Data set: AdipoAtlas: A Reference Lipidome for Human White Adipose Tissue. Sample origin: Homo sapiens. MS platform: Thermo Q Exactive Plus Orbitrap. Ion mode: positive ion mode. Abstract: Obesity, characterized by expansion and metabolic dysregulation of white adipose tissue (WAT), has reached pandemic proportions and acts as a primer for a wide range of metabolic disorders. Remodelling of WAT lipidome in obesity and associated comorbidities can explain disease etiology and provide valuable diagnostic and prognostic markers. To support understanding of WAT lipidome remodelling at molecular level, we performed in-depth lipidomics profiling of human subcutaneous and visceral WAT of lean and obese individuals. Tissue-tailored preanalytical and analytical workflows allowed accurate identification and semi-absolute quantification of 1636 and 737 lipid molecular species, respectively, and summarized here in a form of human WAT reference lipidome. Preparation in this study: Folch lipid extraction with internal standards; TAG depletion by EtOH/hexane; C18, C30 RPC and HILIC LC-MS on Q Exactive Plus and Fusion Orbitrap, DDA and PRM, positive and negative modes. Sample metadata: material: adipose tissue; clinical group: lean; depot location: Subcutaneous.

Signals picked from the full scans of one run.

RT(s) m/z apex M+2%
72 352.231 4.0e5 -
72 285.206 3.9e5 -
72 937.661 3.8e5 -
72 293.175 3.6e5 -
72 532.377 3.6e5 -
72 762.557 3.5e5 -
72 195.099 3.4e5 -
72 293.211 3.1e5 -
72 281.175 2.8e5 -
72 255.123 2.6e5 -
73 436.328 1.0e6 -
73 461.363 9.2e5 -
73 155.107 5.9e5 -
73 469.306 5.6e5 -
73 267.195 4.7e5 -
73 283.190 4.3e5 -
73 225.149 3.8e5 -
73 332.279 2.8e5 -
73 243.159 2.7e5 -
73 344.208 2.5e5 -
73 183.138 2.5e5 -
73 272.222 1.2e6 -
73 213.017 5.3e5 -
73 254.211 4.6e5 -
73 215.088 3.4e5 -
73 151.112 2.9e5 -
73 173.117 2.7e5 -
74 163.098 1.3e6 -
74 159.028 8.9e5 -
74 531.369 8.0e5 -
74 207.099 6.1e5 -
74 350.207 4.2e5 -
74 353.153 4.1e5 -
74 241.143 3.1e5 -
74 175.071 2.9e5 -
74 261.017 2.6e5 -
74 185.117 1.5e6 -
74 835.581 1.4e6 -
74 455.249 7.2e5 -
74 273.084 6.1e5 -
74 557.359 3.4e5 -
74 437.331 3.2e5 -
74 422.312 2.5e5 -
75 418.294 3.0e5 -
75 184.133 3.0e5 -
75 460.356 5.1e5 -
75 258.206 4.4e5 -
76 419.316 2.6e6 -
76 504.847 1.8e6 -
76 436.309 1.8e6 -
76 227.175 1.6e6 -
76 365.157 1.4e6 -
76 433.204 1.3e6 -
76 476.351 1.3e6 -
76 700.484 1.2e6 -
76 372.259 1.2e6 -
76 427.309 1.0e6 -
76 182.093 6.1e5 -
76 632.349 5.8e5 -
76 568.371 5.7e5 -
76 542.238 5.3e5 -
76 820.600 4.6e5 -
76 313.186 4.5e5 -
76 428.784 4.4e5 -
76 446.296 4.3e5 -
76 489.860 4.3e5 -
76 291.070 4.1e5 -
76 309.170 3.8e5 -
76 500.307 3.7e5 -
76 230.211 3.7e5 -
76 240.196 3.2e5 -
76 764.038 3.0e5 -
76 440.340 3.0e5 -
76 670.975 2.9e5 -
76 196.097 2.9e5 -
76 555.490 2.6e5 -
76 279.155 1.1e6 -
76 183.078 7.4e5 -
76 180.124 5.9e5 -
76 236.149 5.5e5 -
76 179.093 4.0e5 -
76 433.332 3.9e5 -
77 330.336 4.3e5 -
77 201.112 4.3e5 -
77 966.695 3.7e5 -
77 259.154 3.3e5 -
77 715.503 3.3e5 -
77 216.096 3.2e5 -
77 742.530 2.9e5 -
77 372.322 8.4e5 -
77 344.217 7.0e5 -
77 489.358 6.1e5 -
77 300.281 5.6e5 -
77 481.817 3.8e5 -
77 412.290 3.7e5 -
77 214.085 3.2e5 -
77 302.305 3.0e5 -
77 218.139 2.8e5 -
77 535.346 2.8e5 -
78 268.104 3.1e6 -
78 504.345 3.0e6 -
78 255.211 2.9e6 -
78 970.726 2.5e6 21
78 942.694 2.4e6 -
78 266.173 2.4e6 -
78 968.710 2.0e6 -
78 185.129 1.9e6 -
78 255.159 1.6e6 -
78 346.232 1.6e6 -
78 380.229 1.6e6 -
78 272.186 1.5e6 -
78 962.626 9.5e5 -
78 278.190 7.4e5 -
78 447.348 6.6e5 -
78 301.266 6.2e5 -
78 341.181 5.4e5 -
78 531.871 5.4e5 -
78 609.407 5.3e5 -
78 383.288 4.9e5 -
78 289.248 4.8e5 -
78 180.175 4.5e5 -
78 701.487 4.3e5 -
78 345.226 4.0e5 -
78 398.777 3.7e5 -
78 341.137 3.6e5 -
78 990.657 3.5e5 -
78 996.741 3.5e5 -
78 773.545 3.3e5 -
78 245.175 3.0e5 -
78 445.368 2.9e5 -
79 348.210 2.4e6 -
79 477.231 1.8e6 -
79 426.324 1.1e6 -
79 736.513 1.1e6 -
79 492.808 5.3e5 -
79 553.884 5.1e5 -
79 499.391 5.0e5 -
79 906.636 4.9e5 -
79 854.583 4.5e5 -
79 461.865 4.5e5 -
79 778.516 3.9e5 -
79 190.097 3.6e5 -
79 748.542 3.4e5 -
79 562.307 3.2e5 -
79 208.170 3.0e5 -
79 333.163 2.8e5 -
79 373.263 2.7e5 -
79 543.473 2.6e5 -
79 462.335 2.9e6 -
79 419.818 1.0e6 -
79 549.331 4.4e5 -
79 285.170 2.6e5 -
79 476.816 2.5e5 -
80 257.211 1.7e6 -
80 330.212 9.9e5 -
80 398.275 7.3e5 -
80 171.102 4.4e5 -
80 412.810 4.0e5 -
80 227.164 3.9e5 -
80 237.149 3.1e5 -
80 251.201 2.1e6 -
80 215.089 4.6e5 -
80 187.096 3.4e5 -
80 204.123 3.3e5 -
80 347.204 3.0e5 -
81 191.179 4.1e5 -
81 246.170 2.2e6 -
81 878.604 1.3e6 -
81 737.014 7.7e5 -
81 412.309 7.3e5 -
81 230.139 4.4e5 -
81 309.206 4.2e5 -
81 455.309 3.8e5 -
81 219.098 2.9e5 -
81 892.584 2.9e5 -
81 751.532 2.9e5 -
81 984.704 2.8e5 -
81 907.639 2.6e5 -
82 987.725 6.4e5 -
82 949.745 2.8e5 -
82 279.130 2.5e5 -
82 548.328 1.8e6 -
82 416.228 9.4e5 -
82 723.500 6.1e5 -
82 945.714 5.2e5 -
82 338.217 4.6e5 -
82 243.120 4.4e5 -
82 158.092 4.4e5 -
82 449.824 3.6e5 -
82 965.739 3.2e5 -
82 444.244 3.1e5 -
82 288.253 2.7e5 -
83 238.165 2.0e6 -
83 274.274 1.6e6 -
83 227.128 9.9e5 -
83 208.100 9.1e5 -
83 213.112 8.2e5 -
83 750.528 6.4e5 -
83 553.382 5.8e5 -
83 476.314 5.3e5 -
